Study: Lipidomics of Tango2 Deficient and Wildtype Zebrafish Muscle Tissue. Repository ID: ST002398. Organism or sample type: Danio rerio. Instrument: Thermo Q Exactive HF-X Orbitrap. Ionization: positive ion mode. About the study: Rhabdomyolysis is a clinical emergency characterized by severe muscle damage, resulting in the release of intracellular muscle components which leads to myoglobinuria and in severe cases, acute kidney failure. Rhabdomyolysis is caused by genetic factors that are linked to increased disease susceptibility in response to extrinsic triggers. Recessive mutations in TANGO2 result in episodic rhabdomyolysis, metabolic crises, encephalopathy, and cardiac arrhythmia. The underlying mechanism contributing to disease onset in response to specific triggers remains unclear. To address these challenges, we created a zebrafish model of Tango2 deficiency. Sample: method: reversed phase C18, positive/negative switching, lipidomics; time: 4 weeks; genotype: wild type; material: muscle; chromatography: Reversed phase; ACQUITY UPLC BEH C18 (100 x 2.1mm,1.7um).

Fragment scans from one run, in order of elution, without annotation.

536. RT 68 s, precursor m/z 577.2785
* 142.9388 <105>
* 215.1534 <8>
* 457.3296 <6>
* 577.2791 <999>

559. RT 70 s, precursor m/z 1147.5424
* 577.2788 <129>
* 593.2531 <999>
* 1147.5432 <685>

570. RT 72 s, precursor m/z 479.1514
* 97.0112 <999>
* 479.1517 <71>

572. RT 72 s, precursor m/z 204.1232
* 60.0815 <223>
* 85.0290 <999>
* 144.1021 <45>
* 145.0497 <259>
* 158.1291 <43>
* 204.1217 <766>

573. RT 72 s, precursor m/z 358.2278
* 216.4854 <13>
* 343.2051 <7>
* 358.2278 <999>

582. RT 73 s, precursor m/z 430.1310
* 97.0112 <999>
* 430.1310 <57>

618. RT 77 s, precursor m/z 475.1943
* 475.3398 <999>

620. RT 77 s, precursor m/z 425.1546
* 66.8918 <888>
* 142.0222 <852>
* 254.7864 <999>
* 323.2108 <885>

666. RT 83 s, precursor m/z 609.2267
* 174.8868 <33>
* 217.2714 <18>
* 403.1701 <5>
* 609.2267 <999>

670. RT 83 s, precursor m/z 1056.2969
* 73.0475 <579>
* 91.0579 <550>
* 149.0453 <318>
* 167.0558 <614>
* 169.0532 <56>
* 221.0849 <257>
* 222.0864 <62>
* 225.0431 <484>
* 226.0436 <108>
* 239.0953 <830>
* 240.0959 <187>
* 241.0937 <107>
* 281.0532 <111>
* 285.0091 <386>
* 286.0115 <100>
* 287.0086 <80>
* 299.0619 <999>
* 300.0631 <352>
* 301.0603 <293>
* 341.0180 <70>
* 344.9762 <145>
* 346.9770 <69>
* 355.0701 <747>
* 356.0715 <328>
* 357.0677 <298>
* 359.0289 <648>
* 360.0291 <208>
* 361.0276 <221>
* 415.0369 <181>
* 416.0368 <98>
* 417.0355 <63>
* 418.9944 <85>
* 429.0889 <90>
* 593.2547 <68>
* 609.2318 <72>
* 703.6908 <86>

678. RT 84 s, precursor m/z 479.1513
* 97.0112 <999>
* 479.1523 <65>

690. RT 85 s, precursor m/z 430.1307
* 97.0112 <999>
* 430.1321 <57>

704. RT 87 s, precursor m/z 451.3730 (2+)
* 146.9820 <5>
* 218.4669 <8>
* 436.3684 <150>
* 436.8694 <69>
* 451.3737 <999>

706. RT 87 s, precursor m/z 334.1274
* 274.1095 <36>
* 294.1152 <999>
* 314.1214 <732>
* 334.1278 <347>

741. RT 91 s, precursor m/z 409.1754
* 218.0962 <999>
* 289.1027 <930>

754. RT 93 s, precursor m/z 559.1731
* 59.0498 <74>
* 104.9004 <45>
* 119.0494 <687>
* 123.0419 <67>
* 133.0872 <72>
* 159.0278 <142>
* 181.0848 <58>
* 184.0732 <231>
* 215.2129 <352>
* 215.2397 <311>
* 271.0945 <70>
* 287.0894 <63>
* 291.0703 <82>
* 423.1417 <397>
* 460.4182 <81>
* 559.1802 <999>

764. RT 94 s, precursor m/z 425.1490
* 60.9185 <999>
* 91.0535 <463>
* 93.0447 <482>
* 102.8990 <505>
* 243.1875 <564>
* 260.3177 <518>
* 274.2298 <457>
* 274.2667 <549>

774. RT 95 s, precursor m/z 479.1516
* 97.0112 <999>
* 479.1516 <68>

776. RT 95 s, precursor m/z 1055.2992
* 73.0476 <530>
* 91.0580 <472>
* 149.0451 <348>
* 150.0450 <51>
* 167.0558 <509>
* 168.0563 <94>
* 215.2563 <361>
* 221.0845 <285>
* 222.0855 <77>
* 225.0430 <496>
* 226.0439 <101>
* 227.0226 <60>
* 239.0954 <814>
* 240.0964 <203>
* 281.0515 <144>
* 282.0524 <47>
* 285.0101 <344>
* 285.0439 <38>
* 286.0106 <91>
* 295.1049 <45>
* 299.0621 <999>
* 300.0623 <382>
* 341.0178 <75>
* 344.9767 <182>
* 345.9783 <51>
* 355.0703 <820>
* 356.0715 <356>
* 359.0287 <613>
* 360.0289 <282>
* 415.0364 <208>
* 416.0376 <103>
* 418.9954 <81>
* 419.9938 <60>
* 429.0901 <110>
* 430.0873 <95>
* 597.9583 <32>

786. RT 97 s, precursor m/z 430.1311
* 97.0112 <999>
* 430.1315 <55>

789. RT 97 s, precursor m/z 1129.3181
* 91.0580 <468>
* 149.0451 <341>
* 167.0558 <621>
* 168.0554 <75>
* 221.0849 <263>
* 222.0858 <49>
* 225.0434 <603>
* 226.0441 <113>
* 227.0230 <71>
* 239.0953 <999>
* 240.0962 <243>
* 266.9985 <32>
* 268.9795 <58>
* 281.0505 <142>
* 283.0324 <39>
* 285.0102 <436>
* 286.0104 <106>
* 295.1028 <54>
* 299.0624 <989>
* 300.0628 <373>
* 341.0187 <95>
* 342.0176 <52>
* 344.9769 <183>
* 345.9766 <61>
* 355.0704 <753>
* 356.0710 <364>
* 359.0289 <888>
* 360.0291 <338>
* 373.0800 <54>
* 400.9839 <69>
* 415.0367 <163>
* 416.0361 <74>
* 418.9963 <143>
* 419.9953 <89>
* 429.0891 <238>
* 430.0905 <146>

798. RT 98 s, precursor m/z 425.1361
* 75.9407 <24>
* 81.0705 <26>
* 109.8656 <26>
* 123.1169 <53>
* 143.0939 <28>
* 205.0185 <27>
* 217.0698 <24>
* 384.7342 <72>
* 425.1412 <999>

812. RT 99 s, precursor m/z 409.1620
* 216.9051 <999>
* 216.9314 <773>
* 289.1049 <654>

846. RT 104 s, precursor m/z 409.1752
* 218.8071 <15>
* 409.1714 <999>

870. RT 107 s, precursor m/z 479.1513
* 97.0112 <999>
* 479.1517 <82>

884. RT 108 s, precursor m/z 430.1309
* 97.0112 <999>
* 430.1313 <58>

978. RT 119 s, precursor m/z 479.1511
* 97.0111 <999>
* 479.1517 <66>

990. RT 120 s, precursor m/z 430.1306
* 97.0112 <999>
* 430.1312 <62>

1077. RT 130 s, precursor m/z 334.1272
* 91.0547 <38>
* 215.2157 <54>
* 274.1090 <42>
* 294.1151 <999>
* 314.1213 <775>
* 334.1275 <367>

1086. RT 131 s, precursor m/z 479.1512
* 97.0112 <999>
* 479.1516 <78>

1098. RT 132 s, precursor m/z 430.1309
* 97.0112 <999>
* 430.1321 <56>

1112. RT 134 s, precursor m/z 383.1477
* 81.0708 <11>
* 119.0493 <21>
* 210.0904 <12>
* 215.1705 <30>
* 343.1357 <286>
* 360.0295 <9>
* 363.1421 <143>
* 383.1482 <999>

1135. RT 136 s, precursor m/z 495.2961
* 86.0970 <49>
* 104.1074 <74>
* 184.0736 <999>
* 185.0771 <239>
* 495.2907 <122>

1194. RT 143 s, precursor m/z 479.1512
* 97.0112 <999>
* 215.3894 <30>
* 479.1528 <78>

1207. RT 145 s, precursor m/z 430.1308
* 97.0111 <999>
* 430.1311 <57>

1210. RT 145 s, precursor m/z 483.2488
* 86.0970 <54>
* 104.1075 <42>
* 146.9819 <276>
* 184.0736 <999>
* 185.0771 <177>
* 337.2737 <114>
* 483.2506 <58>

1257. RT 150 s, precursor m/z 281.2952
* 83.0860 <5>
* 281.2953 <999>

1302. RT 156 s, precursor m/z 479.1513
* 97.0111 <999>
* 479.1516 <81>

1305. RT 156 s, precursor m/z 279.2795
* 201.0471 <15>
* 218.8147 <9>
* 219.0569 <16>
* 279.2796 <999>

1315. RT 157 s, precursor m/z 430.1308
* 97.0112 <999>
* 430.1317 <58>
